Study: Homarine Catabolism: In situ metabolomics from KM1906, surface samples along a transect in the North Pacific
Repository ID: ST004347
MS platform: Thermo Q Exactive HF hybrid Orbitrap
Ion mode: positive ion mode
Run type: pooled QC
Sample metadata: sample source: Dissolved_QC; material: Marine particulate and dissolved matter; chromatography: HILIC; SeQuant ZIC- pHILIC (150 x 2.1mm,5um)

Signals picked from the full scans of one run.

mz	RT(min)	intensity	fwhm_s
90.092	0.08	5.1e5	3
112.051	0.08	4.1e5	3
141.129	0.08	3.6e5	6
177.055	0.08	3.0e5	4
127.087	0.08	1.9e5	4
227.583	0.08	1.8e5	5
74.097	0.10	5.9e7	6
72.082	0.10	4.2e7	4
87.092	0.10	3.3e6	6
102.128	0.10	2.1e6	4
73.078	0.10	2.8e5	4
89.108	0.12	5.2e5	23
128.954	0.12	4.7e5	5
383.400	0.15	3.6e5	13
324.077	0.15	2.7e5	6
397.167	0.15	1.1e5	4
117.114	0.15	1.1e5	5
108.081	0.15	1.0e5	18
339.265	0.16	5.8e5	86
520.356	0.18	4.5e5	30
284.197	0.19	5.9e5	85
149.014	0.19	2.0e5	86
431.385	0.19	1.8e5	91
194.085	0.21	4.9e5	83
130.159	0.21	2.2e5	17
309.041	0.24	1.5e5	77
296.046	0.26	2.0e6	85
341.104	0.26	2.9e5	85
286.117	0.26	1.1e5	69
95.025	0.35	1.6e5	25
269.035	0.43	2.1e5	84
141.114	0.76	1.0e5	9
141.114	1.04	1.1e5	8
112.076	1.09	3.0e5	6
102.092	1.10	2.2e5	14
95.025	1.16	1.6e5	21
89.108	1.19	2.0e5	7
141.114	1.24	1.1e5	10
89.108	1.29	2.0e5	44
95.025	1.34	1.6e5	11
536.166	1.45	1.4e5	8
460.270	1.53	5.5e5	12
268.155	1.53	1.6e5	7
432.239	1.54	5.2e5	12
415.212	1.54	3.8e5	11
264.144	1.54	1.9e5	7
149.024	1.56	2.2e6	12
177.055	1.56	7.9e5	10
223.097	1.56	7.1e5	11
159.065	1.56	5.3e5	9
236.113	1.57	1.4e6	9
112.062	1.57	1.7e5	6
292.223	1.57	1.5e5	11
272.186	1.59	1.8e5	9
171.138	1.59	1.3e5	9
300.217	1.61	3.5e5	9
367.094	1.61	2.9e5	12
316.212	1.61	1.2e5	14
362.170	1.61	1.1e5	10
214.090	1.62	1.2e7	18
259.148	1.62	1.3e6	17
239.128	1.62	1.0e6	10
231.116	1.62	1.0e6	19
181.122	1.62	2.4e5	14
255.159	1.62	2.2e5	9
157.123	1.62	1.2e5	10
280.212	1.62	1.1e5	10
163.076	1.64	1.3e6	11
158.154	1.64	6.5e5	12
141.001	1.64	4.6e5	19
284.186	1.64	4.1e5	13
101.060	1.64	3.8e5	7
183.078	1.64	3.1e5	8
191.164	1.64	2.9e5	9
139.988	1.64	1.9e5	198
98.985	1.64	1.9e5	10
195.138	1.64	1.5e5	17
225.149	1.64	1.2e5	15
252.181	1.64	1.1e5	10
211.170	1.64	1.1e5	14
235.154	1.65	2.2e5	9
202.144	1.65	2.0e5	10
165.091	1.65	1.1e5	20
309.227	1.65	1.1e5	10
199.181	1.67	2.4e6	11
158.027	1.67	7.4e5	18
228.196	1.67	6.6e5	25
188.128	1.67	1.9e5	8
245.096	1.67	1.9e5	10
109.065	1.67	1.4e5	21
111.081	1.67	1.4e5	20
240.131	1.67	1.3e5	10
252.217	1.67	1.2e5	7
221.138	1.67	1.1e5	9
217.107	1.68	9.8e5	8
228.069	1.68	7.0e5	9
207.159	1.68	6.0e5	8
234.134	1.68	3.8e5	9
273.127	1.68	3.6e5	10
101.060	1.68	3.4e5	6
224.186	1.68	3.0e5	8
273.254	1.68	2.1e5	22
123.081	1.68	1.4e5	28
105.034	1.70	5.9e5	11
169.086	1.70	2.3e5	9
153.091	1.70	1.8e5	16
171.102	1.70	1.7e5	10
192.138	1.70	1.7e5	12
95.050	1.70	1.6e5	15
177.112	1.70	1.4e5	9
111.044	1.70	1.1e5	13
180.160	1.71	4.7e6	7
251.186	1.71	1.0e6	8
144.138	1.71	3.9e5	8
173.081	1.71	2.4e5	9
262.165	1.71	1.7e5	10
115.076	1.71	1.7e5	13
228.123	1.71	1.6e5	8
183.138	1.71	1.3e5	10
147.102	1.71	1.2e5	7
163.133	1.73	2.5e7	7
107.071	1.73	3.2e6	7
118.065	1.73	3.0e6	18
149.060	1.73	2.8e6	8
89.060	1.73	1.2e6	7
211.097	1.73	1.2e6	8
208.191	1.73	7.2e5	7
130.087	1.73	5.9e5	9
101.097	1.73	3.5e5	6
83.086	1.73	2.5e5	7
209.154	1.73	1.5e5	18
148.097	1.73	1.5e5	7
208.155	1.73	1.5e5	10
227.164	1.73	1.1e5	13
170.027	1.74	3.1e5	10
191.128	1.74	2.9e5	17
256.155	1.74	2.8e5	10
274.201	1.74	1.7e5	12
123.117	1.74	1.6e5	16
97.065	1.74	1.5e5	23
230.085	1.76	1.1e6	8
212.074	1.76	5.8e5	9
199.189	1.76	5.5e5	13
213.160	1.76	2.9e5	10
204.102	1.76	2.9e5	10
130.123	1.76	2.4e5	8
246.170	1.76	2.1e5	13
155.107	1.76	2.1e5	13
169.123	1.76	1.9e5	14
95.086	1.76	1.9e5	32
178.986	1.76	1.8e5	446
81.045	1.76	1.8e5	611
252.067	1.76	1.4e5	7
237.170	1.76	1.3e5	8
131.107	1.76	1.3e5	10
241.228	1.76	1.2e5	11
171.149	1.77	1.0e7	9
275.143	1.77	1.4e6	8
183.102	1.77	2.9e5	14
210.059	1.77	1.8e5	12
166.144	1.77	1.5e5	7
89.072	1.77	1.1e5	10
146.118	1.77	1.1e5	8
150.092	1.77	1.1e5	16
73.066	1.79	8.6e5	7
149.117	1.79	8.1e5	7
179.128	1.79	1.9e5	6
196.170	1.80	9.3e6	11
198.185	1.80	4.0e6	12
156.139	1.80	3.3e5	20
180.102	1.80	3.2e5	11
345.169	1.80	1.6e5	7
141.114	1.80	1.2e5	41
218.139	1.80	1.1e5	9
83.061	1.82	1.2e6	443
194.154	1.82	1.1e6	10
225.196	1.82	4.2e5	17
109.102	1.82	2.1e5	28
229.228	1.82	2.1e5	11
141.091	1.82	1.4e5	13
186.149	1.82	1.1e5	26
179.064	1.82	1.1e5	10
184.170	1.83	4.4e7	11
193.144	1.83	1.6e6	7
226.180	1.83	5.7e5	11
210.170	1.83	5.1e5	7
102.092	1.83	3.7e5	18
238.201	1.83	3.3e5	7
367.332	1.83	2.8e5	7
388.255	1.83	2.5e5	9
136.076	1.83	2.0e5	8
233.915	1.83	1.4e5	34
346.175	1.83	1.3e5	15
139.076	1.83	1.3e5	13
432.281	1.83	1.2e5	9
142.123	1.85	8.6e5	14
289.249	1.85	3.3e5	10
117.091	1.85	2.8e5	11
134.090	1.85	1.8e5	6
276.066	1.85	1.4e5	11
